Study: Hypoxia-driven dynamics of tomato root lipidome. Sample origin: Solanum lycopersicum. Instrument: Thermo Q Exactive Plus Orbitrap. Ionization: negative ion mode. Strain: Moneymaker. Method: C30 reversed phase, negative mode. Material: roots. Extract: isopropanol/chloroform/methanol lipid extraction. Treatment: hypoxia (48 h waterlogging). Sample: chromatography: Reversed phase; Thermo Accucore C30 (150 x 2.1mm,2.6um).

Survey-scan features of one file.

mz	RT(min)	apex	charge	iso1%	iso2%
135.894	25.69	6.4e4	-	-	-
868.680	25.74	1.7e5	1	45	-
710.668	25.74	1.0e5	-	-	-
210.848	25.77	1.2e5	-	-	-
176.913	25.80	1.1e5	-	-	-
193.931	25.80	6.4e4	-	-	-
342.855	25.88	2.2e5	-	-	-
163.839	25.88	1.5e5	-	-	-
170.832	25.88	1.5e5	-	-	-
899.699	25.88	1.5e5	1	51	-
260.916	25.88	1.4e5	-	-	-
154.973	25.88	1.2e5	-	-	-
168.835	25.88	1.2e5	-	-	-
846.756	25.88	1.1e5	-	-	-
158.892	25.88	9.5e4	-	-	-
280.898	25.88	9.3e4	-	-	-
195.024	25.88	7.9e4	-	-	-
129.878	25.88	7.8e4	-	-	-
172.829	25.88	7.6e4	-	-	-
329.902	25.88	7.0e4	-	-	-
190.859	25.88	7.0e4	-	-	-
243.854	25.88	6.1e4	-	-	-
246.852	25.88	5.4e4	-	-	-
332.827	25.88	5.4e4	-	-	-
197.963	25.90	3.6e5	-	-	-
180.972	25.90	2.9e5	-	-	-
183.897	25.90	1.7e5	-	-	-
165.836	25.90	1.5e5	-	-	-
173.868	25.90	9.8e4	-	-	-
241.856	25.90	9.0e4	-	-	-
251.885	25.90	7.8e4	-	-	-
320.060	25.90	7.0e4	-	-	-
264.935	25.90	6.6e4	-	-	-
293.049	25.90	6.4e4	-	-	-
175.865	25.90	6.3e4	-	-	-
856.681	25.93	1.9e5	-	-	-
165.040	25.99	1.8e5	-	-	-
223.028	25.99	1.3e5	-	-	-
359.084	25.99	5.3e4	-	-	-
145.050	26.01	4.0e5	-	-	-
239.060	26.01	3.2e5	-	-	-
313.079	26.01	2.0e5	-	-	-
127.039	26.01	8.9e4	-	-	-
112.998	26.01	8.3e4	-	-	-
116.920	26.04	4.9e5	-	-	-
112.980	26.04	2.2e5	-	-	-
112.946	26.04	2.0e5	-	-	-
271.016	26.04	1.6e5	-	-	-
597.189	26.04	1.3e5	1	52	-
319.873	26.04	6.5e4	-	-	-
294.951	26.04	6.2e4	-	-	-
111.007	26.04	5.9e4	-	-	-
158.892	26.07	6.7e4	-	-	-
113.023	26.09	2.9e5	-	-	-
206.850	26.12	1.7e5	-	-	-
211.850	26.12	9.2e4	-	-	-
214.846	26.12	8.4e4	-	-	-
180.859	26.12	8.2e4	-	-	-
177.859	26.12	6.8e4	-	-	-
196.854	26.12	6.5e4	-	-	-
113.024	26.15	2.4e5	-	-	-
134.893	26.18	4.6e5	-	-	-
136.890	26.18	1.5e5	-	-	-
208.848	26.18	1.3e5	-	-	-
112.945	26.20	1.9e5	-	-	-
194.853	26.20	5.3e4	-	-	-
882.696	26.23	2.4e5	1	55	-
214.851	26.23	1.1e5	-	-	-
724.683	26.23	9.8e4	1	57	-
723.480	26.23	7.4e4	-	-	-
212.849	26.26	2.5e5	-	-	-
209.849	26.26	2.0e5	-	-	-
210.849	26.26	1.7e5	-	-	-
178.858	26.26	5.7e4	-	-	-
913.714	26.28	5.3e5	1	65	23
113.023	26.28	2.7e5	-	-	-
239.060	26.28	2.5e5	-	-	-
313.079	26.28	1.9e5	-	-	-
165.040	26.28	1.6e5	-	-	-
228.906	26.28	1.1e5	-	-	-
112.980	26.34	2.0e5	-	-	-
887.699	26.34	2.0e5	-	-	-
299.919	26.39	1.8e5	-	-	-
643.179	26.39	6.6e4	1	44	-
407.169	26.42	1.7e5	-	-	-
248.849	26.45	8.8e4	-	-	-
261.914	26.47	3.1e5	-	-	-
154.973	26.47	2.7e5	-	-	-
195.024	26.47	2.4e5	-	-	-
183.897	26.47	2.1e5	-	-	-
173.868	26.47	1.9e5	-	-	-
189.888	26.47	1.5e5	-	-	-
241.856	26.47	1.3e5	-	-	-
251.885	26.47	1.2e5	-	-	-
329.902	26.47	1.1e5	-	-	-
106.917	26.47	9.8e4	-	-	-
158.892	26.47	9.8e4	-	-	-
131.875	26.47	9.7e4	-	-	-
185.894	26.47	7.9e4	-	-	-
246.853	26.47	7.8e4	-	-	-
139.907	26.47	7.8e4	-	-	-
206.972	26.47	7.7e4	-	-	-
332.827	26.47	7.5e4	-	-	-
397.889	26.47	7.4e4	-	-	-
343.853	26.47	6.9e4	-	-	-
127.036	26.47	6.9e4	-	-	-
125.891	26.47	6.5e4	-	-	-
250.847	26.47	5.6e4	-	-	-
224.880	26.50	3.2e5	-	-	-
221.878	26.50	3.0e5	-	-	-
163.839	26.50	2.7e5	-	-	-
184.889	26.50	2.1e5	-	-	-
264.935	26.50	1.7e5	-	-	-
172.829	26.50	1.6e5	-	-	-
186.887	26.50	1.5e5	-	-	-
293.049	26.50	1.4e5	-	-	-
192.890	26.50	1.4e5	-	-	-
129.878	26.50	1.3e5	-	-	-
175.865	26.50	1.0e5	-	-	-
237.080	26.50	9.3e4	-	-	-
320.060	26.50	8.6e4	-	-	-
167.833	26.50	8.2e4	-	-	-
174.828	26.50	6.3e4	-	-	-
173.925	26.50	5.5e4	-	-	-
146.897	26.50	5.4e4	-	-	-
170.943	26.50	5.3e4	-	-	-
239.060	26.53	5.2e5	-	-	-
313.079	26.53	3.7e5	-	-	-
165.040	26.53	3.1e5	-	-	-
218.878	26.53	2.9e5	-	-	-
223.028	26.53	1.9e5	-	-	-
285.065	26.53	8.2e4	-	-	-
240.059	26.53	7.2e4	-	-	-
913.715	26.58	2.9e5	1	62	-
214.851	26.58	9.6e4	-	-	-
901.714	26.61	1.2e5	-	-	-
194.853	26.64	5.3e4	-	-	-
112.946	26.66	2.0e5	-	-	-
112.998	26.66	9.0e4	-	-	-
643.179	26.66	7.0e4	1	53	-
336.856	26.66	5.5e4	-	-	-
113.024	26.72	9.6e4	-	-	-
117.935	26.74	3.7e5	-	-	-
239.060	26.74	3.5e5	-	-	-
313.079	26.74	2.6e5	-	-	-
165.040	26.74	1.9e5	-	-	-
223.028	26.74	1.1e5	-	-	-
180.859	26.74	7.9e4	-	-	-
178.858	26.77	6.4e4	-	-	-
113.023	26.80	2.6e5	-	-	-
927.730	26.80	2.6e5	1	61	-
192.856	26.80	5.7e4	-	-	-
117.935	26.83	3.4e5	-	-	-
190.859	26.83	8.7e4	-	-	-
915.730	26.85	3.0e5	1	60	-
112.998	26.85	7.5e4	-	-	-
271.016	26.93	3.1e5	-	-	-
209.849	26.93	2.0e5	-	-	-
112.980	26.93	1.8e5	-	-	-
280.898	26.93	1.2e5	-	-	-
190.880	26.93	8.4e4	-	-	-
195.879	26.93	7.0e4	-	-	-
198.880	26.93	6.7e4	-	-	-
216.879	27.04	4.5e5	-	-	-
154.973	27.04	3.3e5	-	-	-
170.832	27.04	3.1e5	-	-	-
165.836	27.04	2.7e5	-	-	-
163.839	27.04	2.7e5	-	-	-
195.024	27.04	2.7e5	-	-	-
188.887	27.04	2.4e5	-	-	-
168.835	27.04	2.0e5	-	-	-
264.935	27.04	1.8e5	-	-	-
241.856	27.04	1.4e5	-	-	-
243.853	27.04	1.3e5	-	-	-
293.049	27.04	1.0e5	-	-	-
320.060	27.04	1.0e5	-	-	-
173.868	27.04	9.9e4	-	-	-
129.878	27.04	9.8e4	-	-	-
314.097	27.04	8.9e4	-	-	-
175.865	27.04	8.8e4	-	-	-
167.833	27.04	8.3e4	-	-	-
144.027	27.04	7.9e4	-	-	-
131.875	27.04	7.0e4	-	-	-
127.036	27.04	6.8e4	-	-	-
174.828	27.04	6.4e4	-	-	-
170.943	27.04	6.3e4	-	-	-
397.889	27.04	5.6e4	-	-	-
219.878	27.07	5.4e5	-	-	-
220.877	27.07	5.4e5	-	-	-
190.888	27.07	3.6e5	-	-	-
187.888	27.07	2.3e5	-	-	-
164.895	27.07	1.2e5	-	-	-
161.893	27.07	1.2e5	-	-	-
239.060	27.10	4.9e5	-	-	-
313.079	27.10	3.4e5	-	-	-
165.040	27.10	3.1e5	-	-	-
223.028	27.10	1.6e5	-	-	-
359.084	27.10	9.1e4	-	-	-
285.065	27.10	7.3e4	-	-	-
240.059	27.10	7.2e4	-	-	-
112.998	27.12	6.2e4	-	-	-
915.730	27.18	5.2e5	1	64	20
929.746	27.23	1.3e5	-	-	-
111.007	27.23	6.0e4	-	-	-
239.060	27.26	3.8e5	-	-	-
313.079	27.26	2.5e5	-	-	-
188.887	27.26	2.1e5	-	-	-
165.040	27.26	1.9e5	-	-	-
223.028	27.26	1.5e5	-	-	-
314.078	27.26	5.7e4	-	-	-
219.878	27.29	5.0e5	-	-	-
264.935	27.29	9.9e4	-	-	-
173.868	27.29	7.1e4	-	-	-
112.980	27.37	1.9e5	-	-	-
113.024	27.37	1.7e5	-	-	-
929.746	27.40	2.0e5	1	73	-
271.016	27.42	4.5e5	-	-	-
117.935	27.42	3.2e5	-	-	-
407.169	27.42	1.5e5	-	-	-
136.890	27.42	1.2e5	-	-	-
929.746	27.53	2.5e5	1	69	22
248.849	27.53	1.4e5	-	-	-
239.060	27.56	3.3e5	-	-	-
313.079	27.56	2.3e5	-	-	-
165.040	27.56	1.7e5	-	-	-
359.084	27.56	5.6e4	-	-	-
145.050	27.61	4.1e5	-	-	-
112.946	27.61	2.0e5	-	-	-
112.998	27.61	8.3e4	-	-	-
264.935	27.69	1.2e5	-	-	-
210.916	27.80	7.0e4	-	-	-
957.777	27.88	4.2e5	1	62	22
112.998	27.94	9.5e4	-	-	-
145.050	27.99	4.0e5	-	-	-
246.852	27.99	1.2e5	-	-	-
319.873	28.02	1.8e5	-	-	-
228.906	28.02	1.6e5	-	-	-
321.870	28.02	6.0e4	-	-	-
112.981	28.07	2.0e5	-	-	-
221.878	28.10	3.1e5	-	-	-
194.878	28.10	1.1e5	-	-	-
293.049	28.10	1.1e5	-	-	-
248.972	28.10	6.2e4	-	-	-
983.793	28.13	2.2e5	1	65	-
250.847	28.18	8.9e4	-	-	-
157.900	28.18	8.5e4	-	-	-
112.945	28.24	2.0e5	-	-	-
113.024	28.24	1.0e5	-	-	-
112.990	28.26	1.0e5	-	-	-
174.828	28.26	5.9e4	-	-	-
162.887	28.34	6.2e4	-	-	-
997.808	28.37	2.0e5	1	61	20
146.922	28.40	1.0e5	-	-	-
985.808	28.43	1.9e5	1	73	-
196.878	28.43	1.6e5	-	-	-
192.878	28.43	6.3e4	-	-	-
112.980	28.48	2.1e5	-	-	-
112.946	28.48	1.7e5	-	-	-
113.023	28.51	3.0e5	-	-	-
211.846	28.51	6.2e4	-	-	-
111.007	28.53	5.4e4	-	-	-
280.898	28.56	2.5e5	-	-	-
248.973	28.56	7.6e4	-	-	-
112.945	28.59	1.9e5	-	-	-
190.880	28.64	9.8e4	-	-	-
146.922	28.64	8.8e4	-	-	-
226.963	28.64	5.6e4	-	-	-
145.050	28.67	3.8e5	-	-	-
999.824	28.67	1.7e5	-	-	-
112.946	28.70	2.2e5	-	-	-
248.947	28.72	8.4e4	-	-	-
320.060	28.75	1.0e5	-	-	-
294.950	28.78	2.0e5	-	-	-
286.027	28.78	8.7e4	-	-	-
520.910	28.78	6.1e4	-	-	-
314.097	28.80	1.2e5	-	-	-
193.879	28.80	9.7e4	-	-	-
146.922	28.86	8.1e4	-	-	-
260.878	28.86	5.2e4	-	-	-
113.023	28.89	3.0e5	-	-	-
272.020	28.89	7.1e4	-	-	-
161.889	28.89	6.1e4	-	-	-
198.880	28.89	6.0e4	-	-	-
213.910	28.91	1.2e5	-	-	-
288.865	28.94	3.9e5	-	-	-
112.998	28.97	1.1e5	-	-	-
249.088	28.97	6.1e4	-	-	-
313.239	28.99	1.4e5	-	-	-
248.974	28.99	8.6e4	-	-	-
227.982	29.02	1.7e5	-	-	-
248.947	29.02	8.4e4	-	-	-
384.936	29.05	4.0e5	-	-	-
112.980	29.05	2.4e5	-	-	-
250.965	29.10	1.2e5	-	-	-
355.074	29.10	6.9e4	-	-	-
248.832	29.10	6.7e4	-	-	-
407.169	29.13	2.3e5	-	-	-
146.965	29.13	1.7e5	-	-	-
255.822	29.13	1.1e5	-	-	-
129.975	29.13	8.1e4	-	-	-
172.940	29.13	7.9e4	-	-	-
164.888	29.13	7.6e4	-	-	-
127.036	29.13	7.5e4	-	-	-
287.002	29.13	6.0e4	-	-	-
144.027	29.16	1.6e5	-	-	-
170.943	29.16	1.5e5	-	-	-
256.875	29.16	8.7e4	-	-	-
292.868	29.18	2.5e5	-	-	-
112.981	29.21	2.3e5	-	-	-
258.876	29.21	1.1e5	-	-	-
234.924	29.21	7.0e4	-	-	-
285.032	29.21	6.4e4	-	-	-
286.866	29.24	2.1e5	-	-	-
112.944	29.24	1.6e5	-	-	-
289.866	29.26	2.4e5	-	-	-
179.055	29.26	6.8e4	-	-	-
284.867	29.32	3.3e5	-	-	-
112.998	29.32	5.9e4	-	-	-
113.024	29.37	1.7e5	-	-	-
252.877	29.37	7.2e4	-	-	-
221.082	29.40	6.0e4	-	-	-
208.848	29.45	4.4e5	-	-	-
287.866	29.45	4.0e5	-	-	-
214.846	29.48	3.0e5	-	-	-
174.860	29.48	1.9e5	-	-	-
212.845	29.51	1.1e5	-	-	-
112.998	29.51	7.7e4	-	-	-
211.850	29.53	3.1e5	-	-	-
327.254	29.53	5.3e4	-	-	-
216.848	29.56	1.3e5	-	-	-
211.846	29.56	9.8e4	-	-	-
138.019	29.59	4.1e5	-	-	-
178.858	29.59	2.1e5	-	-	-
257.819	29.59	1.3e5	-	-	-
182.861	29.59	1.1e5	-	-	-
115.002	29.62	5.5e4	-	-	-
176.912	29.64	1.8e5	-	-	-
177.859	29.67	1.9e5	-	-	-
297.925	29.70	5.3e4	-	-	-
425.400	29.72	7.6e4	-	-	-
395.998	29.72	6.2e4	-	-	-
112.980	29.78	2.0e5	-	-	-
112.946	29.78	1.9e5	-	-	-
259.816	29.78	5.9e4	-	-	-
180.855	29.80	6.6e4	-	-	-
213.847	29.86	1.2e5	-	-	-
180.859	29.89	2.6e5	-	-	-
179.860	29.89	1.1e5	-	-	-
214.851	29.91	3.5e5	-	-	-
121.028	29.91	3.3e5	-	-	-
208.061	29.94	5.6e4	-	-	-
137.023	29.97	2.1e5	-	-	-
467.447	29.97	9.4e4	-	-	-
453.432	29.97	8.8e4	-	-	-
176.858	29.99	1.2e5	-	-	-
255.876	30.02	7.8e4	-	-	-
151.039	30.02	6.3e4	-	-	-
509.494	30.07	7.4e4	-	-	-
179.856	30.07	6.6e4	-	-	-
145.050	30.10	4.4e5	1	8	-
439.416	30.10	8.2e4	-	-	-
495.479	30.10	6.7e4	-	-	-
116.920	30.13	2.8e5	-	-	-
182.856	30.13	9.0e4	-	-	-
481.463	30.16	8.9e4	-	-	-
113.023	30.18	2.8e5	-	-	-
112.998	30.24	8.5e4	-	-	-
537.526	30.24	5.3e4	-	-	-
112.981	30.26	2.2e5	-	-	-
162.019	30.26	1.4e5	-	-	-
311.169	30.26	7.5e4	-	-	-
565.557	30.29	5.3e4	-	-	-
196.854	30.32	8.3e4	-	-	-
369.194	30.32	6.2e4	-	-	-
119.946	30.32	6.2e4	-	-	-
112.980	30.34	2.1e5	-	-	-
339.200	30.34	5.7e4	-	-	-
179.840	30.37	4.8e5	-	-	-
395.166	30.37	1.2e5	-	-	-
361.187	30.37	1.0e5	-	-	-
295.182	30.37	9.1e4	-	-	-
360.194	30.37	7.4e4	-	-	-
386.209	30.37	7.0e4	-	-	-
519.173	30.37	6.1e4	-	-	-
523.510	30.37	5.4e4	-	-	-
233.166	30.40	7.2e4	-	-	-
325.185	30.40	7.1e4	-	-	-
416.228	30.43	2.6e5	-	-	-
160.841	30.45	2.4e5	-	-	-
165.018	30.45	1.1e5	-	-	-
397.369	30.45	5.5e4	-	-	-
459.291	30.48	6.9e4	-	-	-
203.799	30.48	5.4e4	-	-	-
193.815	30.51	2.8e5	-	-	-
152.034	30.51	1.5e5	-	-	-
367.907	30.53	2.5e5	-	-	-
152.995	30.53	7.6e4	-	-	-
372.227	30.53	6.4e4	-	-	-
138.019	30.56	4.4e5	-	-	-
164.835	30.56	6.6e4	-	-	-
